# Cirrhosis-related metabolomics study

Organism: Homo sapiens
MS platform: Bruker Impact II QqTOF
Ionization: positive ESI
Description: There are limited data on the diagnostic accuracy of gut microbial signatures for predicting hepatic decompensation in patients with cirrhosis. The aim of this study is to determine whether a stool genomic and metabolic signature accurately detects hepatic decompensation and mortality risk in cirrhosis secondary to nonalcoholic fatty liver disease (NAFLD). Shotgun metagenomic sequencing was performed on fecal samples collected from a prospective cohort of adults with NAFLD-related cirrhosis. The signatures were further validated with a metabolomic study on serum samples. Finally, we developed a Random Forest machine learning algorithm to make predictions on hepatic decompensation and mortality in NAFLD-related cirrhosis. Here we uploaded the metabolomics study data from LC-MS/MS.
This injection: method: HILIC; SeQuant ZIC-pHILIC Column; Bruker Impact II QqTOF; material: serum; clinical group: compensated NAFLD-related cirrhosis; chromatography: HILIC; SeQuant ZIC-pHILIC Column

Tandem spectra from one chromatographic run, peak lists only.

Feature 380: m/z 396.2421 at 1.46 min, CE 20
strong	298.273

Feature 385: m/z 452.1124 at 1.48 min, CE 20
strong	218.049 / 235.076 / 220.064

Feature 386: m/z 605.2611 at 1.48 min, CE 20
strong	218.048 / 235.074 / 290.249

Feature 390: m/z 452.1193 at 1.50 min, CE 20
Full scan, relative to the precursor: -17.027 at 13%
strong	218.049 / 235.075 / 220.061 / 219.052 / 236.077

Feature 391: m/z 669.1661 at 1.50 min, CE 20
strong	235.075 / 218.048 / 452.116
weak	237.090

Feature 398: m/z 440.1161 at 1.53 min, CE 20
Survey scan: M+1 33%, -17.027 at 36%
strong	206.048 / 218.048 / 223.076 / 235.075

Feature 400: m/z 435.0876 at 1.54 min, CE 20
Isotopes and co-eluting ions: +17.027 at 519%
strong	119.086

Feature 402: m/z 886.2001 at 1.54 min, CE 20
strong	235.074 / 452.118

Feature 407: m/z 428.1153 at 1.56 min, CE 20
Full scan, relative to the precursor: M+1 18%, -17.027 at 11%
strong	206.049 / 223.075
weak	207.051 / 224.076

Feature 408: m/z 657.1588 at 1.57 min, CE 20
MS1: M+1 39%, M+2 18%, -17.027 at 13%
strong	235.075 / 223.075 / 218.049 / 206.049 / 440.117

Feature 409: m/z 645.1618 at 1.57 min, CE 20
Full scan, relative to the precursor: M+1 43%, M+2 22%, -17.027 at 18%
strong	223.075 / 206.048 / 235.075 / 218.049 / 440.118
weak	428.119 / 423.089 / 411.088 / 224.077

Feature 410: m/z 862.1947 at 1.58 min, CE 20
strong	440.117 / 235.074 / 223.075 / 428.115 / 452.117 / 657.157

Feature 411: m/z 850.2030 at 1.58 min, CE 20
strong	223.074 / 428.116 / 440.116 / 235.074 / 645.159 / 206.050 / 411.088 / 224.076 / 429.116
weak	423.092 / 442.117 / 441.120

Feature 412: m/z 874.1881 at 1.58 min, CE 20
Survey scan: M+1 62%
strong	440.119 / 235.076 / 223.075 / 452.115

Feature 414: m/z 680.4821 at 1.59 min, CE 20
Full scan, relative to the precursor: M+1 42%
strong	663.453 / 664.461

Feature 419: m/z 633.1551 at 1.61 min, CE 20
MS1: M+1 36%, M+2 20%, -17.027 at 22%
strong	223.075 / 206.048 / 428.116
weak	411.087 / 224.077 / 207.052 / 225.071 / 208.043 / 429.120

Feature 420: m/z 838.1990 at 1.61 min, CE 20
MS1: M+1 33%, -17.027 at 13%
strong	223.075 / 428.116 / 411.089 / 429.118 / 206.048 / 633.158
weak	224.078 / 430.113 / 634.160 / 225.069

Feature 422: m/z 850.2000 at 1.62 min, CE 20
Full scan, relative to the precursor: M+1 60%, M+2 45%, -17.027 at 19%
strong	223.075 / 428.116 / 440.115 / 235.075 / 206.049 / 411.093 / 645.159
weak	441.122 / 423.093 / 224.079 / 430.112 / 429.120 / 633.158 / 442.119

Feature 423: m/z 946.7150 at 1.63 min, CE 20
strong	223.075 / 428.115 / 206.047 / 633.160 / 440.114 / 411.092 / 430.116

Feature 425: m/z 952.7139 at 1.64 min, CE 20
strong	223.075 / 428.117 / 440.116 / 206.048 / 645.152

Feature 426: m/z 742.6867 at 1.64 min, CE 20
strong	223.075

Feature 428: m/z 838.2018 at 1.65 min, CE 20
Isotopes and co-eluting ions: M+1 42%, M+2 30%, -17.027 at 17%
strong	223.075 / 428.117 / 411.088 / 633.157 / 429.119 / 206.049
weak	430.115 / 224.077 / 225.070 / 634.163 / 412.093 / 635.154 / 616.123

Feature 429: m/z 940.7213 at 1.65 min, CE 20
strong	428.116 / 223.074 / 633.157 / 206.049 / 634.161 / 411.088 / 429.119 / 633.661 / 430.117 / 635.154 / 838.187

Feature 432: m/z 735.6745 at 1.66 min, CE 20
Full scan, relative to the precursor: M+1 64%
strong	223.074 / 428.119

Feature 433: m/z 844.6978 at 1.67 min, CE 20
strong	223.075 / 428.117 / 206.050 / 430.116 / 440.117

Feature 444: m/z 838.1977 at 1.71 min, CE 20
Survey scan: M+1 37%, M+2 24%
strong	223.075 / 428.117 / 411.088 / 206.048 / 633.158 / 429.120
weak	430.115 / 224.078 / 225.070 / 635.155 / 634.160 / 412.092 / 616.135 / 431.119

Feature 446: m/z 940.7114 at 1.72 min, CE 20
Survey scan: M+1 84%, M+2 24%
strong	428.117 / 223.075 / 633.158 / 206.049 / 411.090 / 634.164 / 429.120 / 633.661 / 838.195 / 430.110
weak	635.156 / 224.078 / 616.133 / 634.664

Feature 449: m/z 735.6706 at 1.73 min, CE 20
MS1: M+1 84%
strong	223.077 / 428.118 / 206.050

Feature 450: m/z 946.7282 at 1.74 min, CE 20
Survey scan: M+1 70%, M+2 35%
strong	223.075 / 428.113 / 206.049 / 440.115 / 633.155

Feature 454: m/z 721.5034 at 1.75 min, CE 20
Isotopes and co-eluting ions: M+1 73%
strong	663.455 / 664.454 / 721.506

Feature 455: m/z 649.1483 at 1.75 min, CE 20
strong	223.075 / 222.044 / 239.070

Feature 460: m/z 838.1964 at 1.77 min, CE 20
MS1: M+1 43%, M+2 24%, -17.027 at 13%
strong	223.075 / 428.117 / 411.090 / 206.049 / 429.119 / 633.159
weak	224.078 / 430.116 / 634.159 / 225.071 / 412.091 / 635.155 / 616.134 / 413.089

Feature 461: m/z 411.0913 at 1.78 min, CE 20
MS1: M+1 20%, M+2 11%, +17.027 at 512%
strong	206.050

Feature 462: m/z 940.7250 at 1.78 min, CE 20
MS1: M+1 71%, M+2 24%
strong	223.074 / 428.116 / 633.159 / 206.048 / 634.159 / 411.088 / 429.117 / 838.204 / 224.077 / 633.664 / 430.114

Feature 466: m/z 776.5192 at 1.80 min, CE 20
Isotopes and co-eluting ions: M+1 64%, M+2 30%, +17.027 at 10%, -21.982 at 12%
strong	776.515 / 741.477 / 371.101 / 485.312 / 315.216 / 742.482 / 445.122 / 372.104 / 513.348 / 114.068 / 355.070 / 571.388

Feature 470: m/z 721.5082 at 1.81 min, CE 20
strong	663.455 / 664.459 / 607.392 / 721.508 / 719.508
weak	685.419 / 665.460 / 718.526 / 103.075 / 686.421 / 89.060 / 608.392 / 133.087 / 719.017

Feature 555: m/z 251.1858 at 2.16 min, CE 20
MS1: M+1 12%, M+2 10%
strong	101.060 / 117.091 / 167.049 / 81.069

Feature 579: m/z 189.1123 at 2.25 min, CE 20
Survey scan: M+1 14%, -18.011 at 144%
strong	109.101

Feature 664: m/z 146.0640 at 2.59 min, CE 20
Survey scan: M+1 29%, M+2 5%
strong	82.066 / 65.006 / 133.054 / 146.063 / 87.027 / 98.060

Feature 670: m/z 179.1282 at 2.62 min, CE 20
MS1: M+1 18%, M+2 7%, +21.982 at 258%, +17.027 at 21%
strong	177.093

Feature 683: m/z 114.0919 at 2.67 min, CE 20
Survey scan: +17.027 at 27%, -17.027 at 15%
strong	114.092 / 70.065

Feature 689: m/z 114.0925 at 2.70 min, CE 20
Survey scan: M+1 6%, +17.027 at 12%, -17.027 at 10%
strong	114.092 / 70.065

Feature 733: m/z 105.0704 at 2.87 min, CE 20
strong	105.070 / 105.045

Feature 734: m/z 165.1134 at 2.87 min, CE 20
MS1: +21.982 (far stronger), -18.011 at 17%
strong	79.055 / 95.086 / 123.082

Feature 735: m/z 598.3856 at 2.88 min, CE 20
strong	291.180 / 273.169 / 180.103 / 305.185 / 308.206 / 255.160 / 187.097 / 292.183 / 274.172
weak	306.190 / 271.153 / 169.087 / 181.105 / 289.162

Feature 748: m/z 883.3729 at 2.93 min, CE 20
strong	603.537 / 604.539 / 605.548 / 89.060 / 133.086 / 103.076 / 627.532 / 147.104 / 191.129

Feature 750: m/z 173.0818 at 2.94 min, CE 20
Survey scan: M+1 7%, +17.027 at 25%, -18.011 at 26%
strong	81.069

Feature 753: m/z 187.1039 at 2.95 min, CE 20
strong	123.081 / 95.086 / 81.070 / 79.054 / 151.076 / 67.054 / 105.070 / 124.085
weak	169.087 / 111.045 / 109.066 / 93.070 / 137.061 / 141.092

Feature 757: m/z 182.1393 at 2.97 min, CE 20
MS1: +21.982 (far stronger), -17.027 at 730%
strong	89.060 / 103.074 / 123.081 / 107.071

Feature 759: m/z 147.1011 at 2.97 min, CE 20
strong	133.054

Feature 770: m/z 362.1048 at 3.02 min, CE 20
strong	150.092 / 149.072 / 168.103 / 298.155 / 151.100 / 120.081 / 195.023 / 166.087 / 136.077 / 214.053
weak	299.157 / 283.131 / 169.106 / 152.103

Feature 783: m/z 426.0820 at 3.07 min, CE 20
strong	346.123 / 426.081 / 89.060 / 151.101

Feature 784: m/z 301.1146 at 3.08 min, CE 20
strong	114.092 / 114.067 / 89.060 / 283.175

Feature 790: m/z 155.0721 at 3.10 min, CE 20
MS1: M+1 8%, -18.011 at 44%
strong	128.072 / 109.077 / 140.108 / 111.045 / 81.070 / 70.066 / 83.049 / 100.076 / 112.112 / 109.065 / 82.066

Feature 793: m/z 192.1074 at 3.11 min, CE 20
strong	128.108 / 89.060 / 137.060 / 109.065 / 155.072 / 81.070 / 111.046 / 173.082

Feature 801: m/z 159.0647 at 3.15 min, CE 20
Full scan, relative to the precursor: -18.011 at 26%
strong	140.108 / 112.113

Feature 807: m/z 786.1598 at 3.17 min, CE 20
strong	89.060 / 357.278 / 133.087 / 103.076 / 147.103 / 191.129 / 101.060 / 87.081 / 101.096 / 161.119 / 358.282 / 177.113 / 375.289 / 205.145

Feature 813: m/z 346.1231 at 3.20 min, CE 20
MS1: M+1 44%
strong	346.123 / 182.065 / 150.092 / 165.066 / 151.100

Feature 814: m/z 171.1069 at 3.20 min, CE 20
strong	95.086 / 123.081 / 81.070 / 67.054 / 79.055 / 125.060 / 153.092 / 97.065 / 109.065 / 114.092 / 107.087 / 93.070 / 105.071

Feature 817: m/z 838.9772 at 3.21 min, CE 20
strong	89.060 / 133.087 / 103.075 / 147.103 / 101.060 / 191.128 / 205.144 / 448.305 / 145.124 / 177.113 / 101.097 / 131.107 / 87.080
